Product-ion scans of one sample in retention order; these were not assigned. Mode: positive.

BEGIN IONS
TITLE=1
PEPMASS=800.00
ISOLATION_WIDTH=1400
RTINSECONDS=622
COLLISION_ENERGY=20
339.159 829
339.138 999
END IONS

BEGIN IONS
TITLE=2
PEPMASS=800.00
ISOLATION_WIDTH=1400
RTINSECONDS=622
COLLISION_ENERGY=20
339.141 999
339.119 439
END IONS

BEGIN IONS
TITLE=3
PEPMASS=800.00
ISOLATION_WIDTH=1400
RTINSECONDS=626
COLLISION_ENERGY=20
177.065 999
END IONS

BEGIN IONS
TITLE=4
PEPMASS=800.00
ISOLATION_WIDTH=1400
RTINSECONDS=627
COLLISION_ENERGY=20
177.068 999
END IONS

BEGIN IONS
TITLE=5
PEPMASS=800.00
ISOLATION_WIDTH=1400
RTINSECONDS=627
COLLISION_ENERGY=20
177.069 999
163.053 600
END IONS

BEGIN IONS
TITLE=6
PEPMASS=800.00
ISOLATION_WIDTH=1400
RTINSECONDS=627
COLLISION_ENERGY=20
177.075 473
177.067 999
163.052 808
END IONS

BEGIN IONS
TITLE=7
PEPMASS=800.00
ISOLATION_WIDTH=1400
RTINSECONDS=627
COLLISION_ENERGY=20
177.070 999
END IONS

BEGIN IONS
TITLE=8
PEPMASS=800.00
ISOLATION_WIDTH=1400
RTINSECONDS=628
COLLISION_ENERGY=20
177.077 726
177.066 999
163.053 581
END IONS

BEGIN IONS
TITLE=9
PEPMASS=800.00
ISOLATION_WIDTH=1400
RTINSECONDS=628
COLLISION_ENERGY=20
177.071 999
163.053 497
END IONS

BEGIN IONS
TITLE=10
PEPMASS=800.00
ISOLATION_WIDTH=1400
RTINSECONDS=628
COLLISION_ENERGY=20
177.069 999
END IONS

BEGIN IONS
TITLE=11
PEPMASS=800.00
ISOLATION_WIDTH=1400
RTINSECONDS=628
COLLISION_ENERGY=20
177.072 943
163.055 999
END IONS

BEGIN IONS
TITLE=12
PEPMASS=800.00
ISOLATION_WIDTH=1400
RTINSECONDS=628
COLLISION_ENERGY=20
177.068 999
163.051 743
END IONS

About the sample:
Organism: Centella asiatica
Instrument: Waters Synapt-XS
Preparation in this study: Callus homogenised in methanol (1:2 w/v), sonicated, centrifuged, concentrated. HSS T3 C18 column, water/acetonitrile with formic acid gradient, Synapt XS qTOF, positive ESI, m/z 100-1500.
Method: HSS T3 C18 reversed phase, positive ESI, Synapt XS
Extract: methanol
Callus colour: purple
Material: callus
Treatment: white LED light
Dataset: Reprogramming the metabolome of Centella asiatica (L.) Urban callus: Profiling of newly synthesized cryptic anthocyanins triggered by LED light exposure
Repository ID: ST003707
